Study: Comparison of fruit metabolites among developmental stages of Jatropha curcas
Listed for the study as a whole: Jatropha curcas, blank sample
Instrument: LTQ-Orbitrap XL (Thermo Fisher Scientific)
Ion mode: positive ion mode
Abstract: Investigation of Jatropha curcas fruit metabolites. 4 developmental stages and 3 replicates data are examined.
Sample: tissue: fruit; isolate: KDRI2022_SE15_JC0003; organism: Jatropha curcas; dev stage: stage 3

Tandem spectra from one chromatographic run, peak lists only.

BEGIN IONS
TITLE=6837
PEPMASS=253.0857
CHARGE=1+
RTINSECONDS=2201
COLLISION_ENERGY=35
129.0240 13
130.0342 9
151.0310 100
152.1572 70
168.1296 5
198.1594 5
225.1248 4
226.1684 13
238.0817 6
239.1156 29
END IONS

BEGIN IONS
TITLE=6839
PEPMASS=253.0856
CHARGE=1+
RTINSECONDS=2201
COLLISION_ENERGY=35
129.1410 13
151.1171 100
152.1075 8
197.0602 5
225.1069 8
238.1774 18
END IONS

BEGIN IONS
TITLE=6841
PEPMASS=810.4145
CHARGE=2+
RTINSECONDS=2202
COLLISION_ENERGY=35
666.1256 24
680.0154 81
680.9899 18
722.6457 24
723.5502 5
736.2879 100
736.9302 75
737.6990 24
788.0634 28
789.0895 6
793.3400 5
793.9933 6
801.8002 29
994.4012 6
995.5283 5
1065.3982 15
1066.4202 7
1164.4204 33
1165.4979 17
1166.4792 6
1221.4617 12
1222.5204 10
END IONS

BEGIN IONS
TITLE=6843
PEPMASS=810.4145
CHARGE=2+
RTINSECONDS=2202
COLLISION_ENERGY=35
666.1110 17
679.7618 20
680.5204 47
722.7269 12
723.4830 5
736.6502 100
737.4835 24
787.9585 7
788.6371 12
794.0568 4
801.4300 6
802.2261 58
994.3416 4
1065.3916 8
1066.4779 6
1164.4323 16
1165.5178 18
1221.4683 6
1222.4491 8
END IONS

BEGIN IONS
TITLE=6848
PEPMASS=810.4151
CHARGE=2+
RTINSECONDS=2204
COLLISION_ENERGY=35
308.2243 6
665.8280 11
666.5161 13
680.0428 84
681.0093 17
722.5943 20
723.6876 6
727.7514 8
736.3304 100
737.1118 97
787.8567 19
788.5840 13
793.1334 11
801.7460 21
994.4626 8
1065.4348 13
1066.4597 7
1164.3812 30
1165.4246 21
1166.5303 8
1221.4946 12
1222.5695 10
END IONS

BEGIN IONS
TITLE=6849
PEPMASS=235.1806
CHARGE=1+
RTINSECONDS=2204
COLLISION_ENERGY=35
86.0589 100
87.0496 52
166.0936 9
END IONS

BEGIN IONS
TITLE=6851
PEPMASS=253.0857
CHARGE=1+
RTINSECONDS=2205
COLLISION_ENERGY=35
129.0476 14
151.0838 100
152.1059 11
225.1977 9
238.1185 14
END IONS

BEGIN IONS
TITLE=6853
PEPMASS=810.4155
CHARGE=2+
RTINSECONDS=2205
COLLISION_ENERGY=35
665.8854 9
666.6622 9
680.0462 50
680.9343 9
722.6371 14
736.5771 100
737.5525 17
787.8758 10
788.5366 8
793.2064 5
794.0009 4
801.7486 12
994.3873 4
1065.4609 9
1066.5243 5
1164.4843 20
1165.5022 12
1166.4714 4
1221.5275 8
1222.4695 5
END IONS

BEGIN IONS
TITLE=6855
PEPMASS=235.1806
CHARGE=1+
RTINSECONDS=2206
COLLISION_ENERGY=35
86.0752 100
87.0542 56
166.1073 8
END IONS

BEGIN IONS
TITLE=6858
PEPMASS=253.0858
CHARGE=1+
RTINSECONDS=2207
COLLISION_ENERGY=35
103.0009 5
129.0493 10
151.0445 100
152.0090 9
197.0697 4
225.0383 7
238.0435 16
END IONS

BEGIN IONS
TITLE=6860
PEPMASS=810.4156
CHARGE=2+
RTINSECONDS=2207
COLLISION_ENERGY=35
666.0329 13
680.0635 52
681.0600 11
722.6373 14
736.5270 100
737.5212 19
787.9059 11
788.6652 7
793.1808 7
794.0120 5
801.7303 11
1065.4556 8
1066.4758 4
1164.5024 19
1165.5392 12
1221.4794 7
1222.5140 6
END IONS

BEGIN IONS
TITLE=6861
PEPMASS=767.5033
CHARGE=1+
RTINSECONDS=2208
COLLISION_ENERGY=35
654.2618 6
731.4214 6
739.3198 6
749.2946 100
END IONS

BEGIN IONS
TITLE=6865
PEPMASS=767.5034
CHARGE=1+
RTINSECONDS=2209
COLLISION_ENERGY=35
636.2814 4
654.2709 7
722.2253 5
731.4776 6
739.2581 7
749.3491 100
750.3399 30
END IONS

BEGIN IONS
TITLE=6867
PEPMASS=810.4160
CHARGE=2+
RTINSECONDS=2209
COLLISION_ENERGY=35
666.1108 13
680.0248 53
680.9451 6
722.5239 12
736.5806 100
737.4482 9
787.7776 8
788.5025 8
793.6996 5
801.8085 33
802.6155 8
994.4013 4
1065.3395 8
1066.4211 5
1164.4504 21
1165.5381 11
1221.4568 8
1222.4742 6
END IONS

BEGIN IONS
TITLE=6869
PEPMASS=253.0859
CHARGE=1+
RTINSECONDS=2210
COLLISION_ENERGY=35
129.0165 11
151.0321 100
152.0174 8
225.1404 5
238.1599 17
END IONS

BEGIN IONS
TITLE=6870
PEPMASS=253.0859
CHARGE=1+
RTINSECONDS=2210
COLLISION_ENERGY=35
129.0300 15
151.0018 100
152.1585 12
225.1391 8
238.1984 18
END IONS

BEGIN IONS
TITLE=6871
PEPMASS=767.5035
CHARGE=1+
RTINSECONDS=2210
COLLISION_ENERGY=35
654.2453 7
722.2448 5
731.4478 6
739.3466 8
749.3618 100
750.3738 31
END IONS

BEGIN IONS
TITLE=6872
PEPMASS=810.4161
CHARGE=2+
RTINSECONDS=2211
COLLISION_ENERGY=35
666.1225 20
679.8785 49
680.5483 44
681.4969 5
722.3029 9
723.0746 18
736.3356 100
737.0823 85
737.9872 8
788.0687 20
789.0230 5
793.3043 10
794.1534 5
801.8128 24
994.4182 9
1065.4496 12
1066.4902 8
1164.5425 32
1165.5420 16
1166.5322 6
1221.5383 12
1222.5514 8
END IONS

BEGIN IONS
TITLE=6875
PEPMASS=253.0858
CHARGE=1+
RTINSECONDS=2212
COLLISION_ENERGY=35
129.0943 13
150.9983 100
152.0183 8
167.2109 4
169.0889 5
179.1331 6
197.0544 4
225.0681 9
238.1530 22
END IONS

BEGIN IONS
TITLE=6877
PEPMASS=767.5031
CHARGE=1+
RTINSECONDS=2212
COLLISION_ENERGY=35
636.2853 4
654.2973 7
731.4092 5
739.2776 7
749.3604 100
750.3321 30
END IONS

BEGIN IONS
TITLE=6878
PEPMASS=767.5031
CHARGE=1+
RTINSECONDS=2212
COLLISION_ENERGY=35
654.2773 6
731.3995 5
739.2430 8
749.3621 100
750.3453 36
751.3140 7
END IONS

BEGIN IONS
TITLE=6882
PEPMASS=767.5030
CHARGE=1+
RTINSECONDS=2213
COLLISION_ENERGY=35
654.2137 7
722.1325 4
731.3909 5
739.2849 7
749.2827 100
750.3483 32
END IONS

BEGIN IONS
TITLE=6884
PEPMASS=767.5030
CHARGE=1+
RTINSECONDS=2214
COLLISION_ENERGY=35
654.3444 7
722.2592 4
723.3151 4
731.4035 5
739.2141 8
748.7747 10
749.3990 100
750.3390 40
751.4247 8
END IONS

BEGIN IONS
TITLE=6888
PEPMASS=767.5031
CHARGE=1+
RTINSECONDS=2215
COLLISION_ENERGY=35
654.2228 7
722.3066 4
731.3601 5
739.3040 8
749.3249 100
750.3635 34
END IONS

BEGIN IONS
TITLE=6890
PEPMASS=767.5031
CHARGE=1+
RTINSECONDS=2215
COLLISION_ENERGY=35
733.4523 5
741.4813 6
751.2994 100
END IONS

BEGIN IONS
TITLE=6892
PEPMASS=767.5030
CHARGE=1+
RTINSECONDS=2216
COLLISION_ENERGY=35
654.2095 8
722.2440 5
731.3790 5
739.3087 8
749.3198 100
750.3278 34
END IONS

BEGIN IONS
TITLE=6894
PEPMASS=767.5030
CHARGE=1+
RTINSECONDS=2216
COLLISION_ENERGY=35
654.2811 6
723.3327 4
731.4135 4
739.2077 8
749.3304 100
750.3292 37
751.4507 8
END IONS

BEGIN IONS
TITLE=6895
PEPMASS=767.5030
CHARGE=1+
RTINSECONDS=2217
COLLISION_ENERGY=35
654.3010 6
731.5100 4
739.3658 7
749.3979 100
750.3655 58
751.3320 12
END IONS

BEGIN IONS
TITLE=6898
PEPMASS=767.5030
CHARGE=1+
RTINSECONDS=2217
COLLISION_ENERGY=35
654.2556 8
722.2384 4
731.4058 6
739.2720 8
749.3274 100
750.3786 36
END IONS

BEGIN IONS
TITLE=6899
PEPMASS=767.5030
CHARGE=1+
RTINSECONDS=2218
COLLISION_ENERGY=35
654.2880 6
723.3147 4
739.2678 8
749.3879 100
750.3434 37
751.3284 7
END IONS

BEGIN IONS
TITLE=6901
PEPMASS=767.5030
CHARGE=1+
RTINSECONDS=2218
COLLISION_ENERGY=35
654.3217 5
739.2180 7
749.3633 100
750.3582 46
751.3578 11
END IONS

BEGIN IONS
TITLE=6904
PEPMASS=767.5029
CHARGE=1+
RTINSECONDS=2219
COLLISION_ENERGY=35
654.1950 7
731.3787 5
739.3022 7
749.3566 100
750.4309 31
END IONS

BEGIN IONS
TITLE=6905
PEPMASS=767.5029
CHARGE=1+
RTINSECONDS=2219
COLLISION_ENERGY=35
654.2599 6
731.4166 5
739.3105 7
749.3568 100
750.3329 36
751.2962 7
END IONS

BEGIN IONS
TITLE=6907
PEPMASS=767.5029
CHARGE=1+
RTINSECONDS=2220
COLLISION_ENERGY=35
654.2470 4
739.3633 6
749.3612 100
750.3138 40
751.3380 10
END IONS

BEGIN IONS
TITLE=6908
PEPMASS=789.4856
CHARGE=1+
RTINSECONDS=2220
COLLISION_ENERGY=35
717.5422 13
727.4543 8
745.4161 100
746.5023 26
761.4848 36
762.5867 10
771.5120 32
772.5295 9
END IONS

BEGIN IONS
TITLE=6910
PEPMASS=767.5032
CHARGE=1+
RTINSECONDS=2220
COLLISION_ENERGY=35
654.2640 8
722.3397 5
731.4382 6
739.1987 9
748.7071 7
749.3443 100
750.3199 35
END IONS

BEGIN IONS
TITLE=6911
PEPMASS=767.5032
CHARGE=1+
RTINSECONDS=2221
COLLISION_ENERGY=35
654.2693 6
722.2083 4
731.4359 5
739.3828 8
749.3509 100
750.3874 36
751.3630 8
END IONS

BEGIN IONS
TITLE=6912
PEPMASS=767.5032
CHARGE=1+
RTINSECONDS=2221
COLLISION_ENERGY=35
654.2977 6
739.3766 6
749.3583 100
750.3489 46
751.3439 12
END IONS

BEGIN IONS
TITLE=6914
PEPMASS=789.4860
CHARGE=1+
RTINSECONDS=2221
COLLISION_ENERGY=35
717.5226 12
727.4954 7
745.4490 100
746.4747 27
761.4603 37
762.5319 10
771.4221 33
772.4807 9
END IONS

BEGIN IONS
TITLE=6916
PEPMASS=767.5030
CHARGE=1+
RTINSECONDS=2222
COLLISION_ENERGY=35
654.3003 6
722.2682 4
731.4000 6
739.3088 7
749.3098 100
750.4246 33
END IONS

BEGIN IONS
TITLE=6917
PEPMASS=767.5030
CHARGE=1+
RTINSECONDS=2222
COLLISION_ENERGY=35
654.2222 7
731.4030 5
739.2520 7
749.2632 100
750.3395 41
751.3347 7
END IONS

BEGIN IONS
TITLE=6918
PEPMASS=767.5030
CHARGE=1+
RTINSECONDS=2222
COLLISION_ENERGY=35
654.2187 5
739.2929 7
749.3241 100
750.3313 53
751.3936 12
END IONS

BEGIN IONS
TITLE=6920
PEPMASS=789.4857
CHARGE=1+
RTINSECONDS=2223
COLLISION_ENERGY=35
717.5291 14
727.4721 8
745.4324 100
746.4742 26
761.4937 38
762.6015 9
771.4111 33
772.4777 10
END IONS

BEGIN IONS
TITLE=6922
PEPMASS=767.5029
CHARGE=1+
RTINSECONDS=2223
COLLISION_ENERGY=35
654.2256 7
722.3278 4
731.4455 5
739.3223 8
749.3077 100
750.4285 33
END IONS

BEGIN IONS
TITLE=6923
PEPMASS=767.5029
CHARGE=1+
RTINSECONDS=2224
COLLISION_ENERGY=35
654.2645 6
722.3759 4
731.3582 4
739.2528 8
749.3203 100
750.3652 40
751.3438 7
END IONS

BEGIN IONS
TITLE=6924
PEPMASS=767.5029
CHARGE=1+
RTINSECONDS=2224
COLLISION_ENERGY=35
654.2974 5
739.3126 7
749.3621 100
750.3716 44
751.3561 10
END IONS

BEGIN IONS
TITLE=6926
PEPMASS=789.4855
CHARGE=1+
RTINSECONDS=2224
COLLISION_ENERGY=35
717.4691 12
727.4740 9
745.4532 100
746.4999 24
761.4965 37
762.5944 7
771.4977 32
772.5386 9
END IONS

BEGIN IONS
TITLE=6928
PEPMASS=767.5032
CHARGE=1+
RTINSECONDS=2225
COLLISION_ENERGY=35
654.2327 7
722.3239 4
731.3663 4
739.2855 7
749.3174 100
750.4319 32
END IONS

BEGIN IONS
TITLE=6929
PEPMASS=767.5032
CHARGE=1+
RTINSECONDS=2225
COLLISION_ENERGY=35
654.2628 6
722.2739 4
731.4240 4
739.3242 8
749.2911 100
750.3873 39
751.3819 7
END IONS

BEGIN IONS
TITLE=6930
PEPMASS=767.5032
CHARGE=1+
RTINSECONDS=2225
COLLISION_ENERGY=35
654.3399 5
739.3651 7
749.3578 100
750.3597 42
751.3218 10
END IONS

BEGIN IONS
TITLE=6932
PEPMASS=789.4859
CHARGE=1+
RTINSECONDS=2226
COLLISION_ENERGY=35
717.5059 13
727.4263 8
745.4654 100
746.4963 23
761.4620 33
762.5814 9
771.4318 32
772.4656 8
END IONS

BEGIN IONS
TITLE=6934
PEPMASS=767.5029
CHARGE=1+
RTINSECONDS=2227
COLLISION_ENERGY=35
654.2310 7
722.3194 4
731.3746 5
739.2943 7
749.3300 100
750.4384 30
END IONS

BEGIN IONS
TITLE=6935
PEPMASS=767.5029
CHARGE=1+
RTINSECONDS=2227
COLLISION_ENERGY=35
654.2723 6
731.4072 4
739.2321 8
749.3535 100
750.3782 38
751.3560 7
END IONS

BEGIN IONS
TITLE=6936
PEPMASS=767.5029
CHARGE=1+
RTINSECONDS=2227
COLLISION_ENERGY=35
654.2733 5
731.4233 4
739.2933 7
749.3972 100
750.3513 52
751.3358 12
END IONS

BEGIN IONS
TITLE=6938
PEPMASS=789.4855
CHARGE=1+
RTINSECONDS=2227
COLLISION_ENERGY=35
717.4613 15
718.6020 4
727.3988 9
744.8598 9
745.4759 100
746.4824 26
761.5015 39
762.6034 11
771.4381 38
772.5311 10
END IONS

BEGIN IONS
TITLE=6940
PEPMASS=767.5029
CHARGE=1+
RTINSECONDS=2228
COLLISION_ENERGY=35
654.2495 7
722.2093 5
731.4774 6
739.2977 8
749.3476 100
750.3193 32
END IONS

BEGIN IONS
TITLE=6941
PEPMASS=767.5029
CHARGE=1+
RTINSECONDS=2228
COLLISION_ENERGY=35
654.3184 6
731.3998 5
739.2288 7
749.3301 100
750.3442 36
751.3486 7
END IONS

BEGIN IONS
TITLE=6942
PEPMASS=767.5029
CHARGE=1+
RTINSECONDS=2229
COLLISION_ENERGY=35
654.2844 6
723.2436 4
739.3488 7
749.3362 100
750.3570 46
751.3473 10
END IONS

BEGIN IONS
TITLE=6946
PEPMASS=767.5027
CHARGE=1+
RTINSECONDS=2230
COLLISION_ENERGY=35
654.2847 7
722.2695 5
731.4453 6
739.3207 7
749.3338 100
750.4329 32
END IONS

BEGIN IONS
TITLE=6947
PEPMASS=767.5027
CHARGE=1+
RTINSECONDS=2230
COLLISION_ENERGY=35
654.3296 6
731.4252 4
739.2921 8
749.3647 100
750.3493 35
751.4106 8
END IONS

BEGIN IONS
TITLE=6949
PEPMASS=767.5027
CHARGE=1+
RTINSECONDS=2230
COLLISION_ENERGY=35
654.3157 4
739.3688 5
749.4140 100
750.3580 48
751.3245 11
END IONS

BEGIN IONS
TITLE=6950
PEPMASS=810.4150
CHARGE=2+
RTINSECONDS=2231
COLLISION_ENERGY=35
456.1917 6
665.7941 18
666.6641 13
679.8223 63
680.4556 53
722.5708 24
727.7405 7
736.2921 100
736.9619 95
788.1285 33
793.2165 10
794.1097 7
801.8173 73
802.4720 18
994.4395 9
1065.4019 16
1066.3409 8
1164.4666 33
1165.4600 24
1166.6011 5
1221.4858 18
1222.3855 14
END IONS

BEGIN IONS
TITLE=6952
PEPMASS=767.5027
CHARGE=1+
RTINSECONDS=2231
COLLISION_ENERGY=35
654.3265 6
722.2202 5
731.4319 5
739.3530 7
749.3865 100
750.3749 26
END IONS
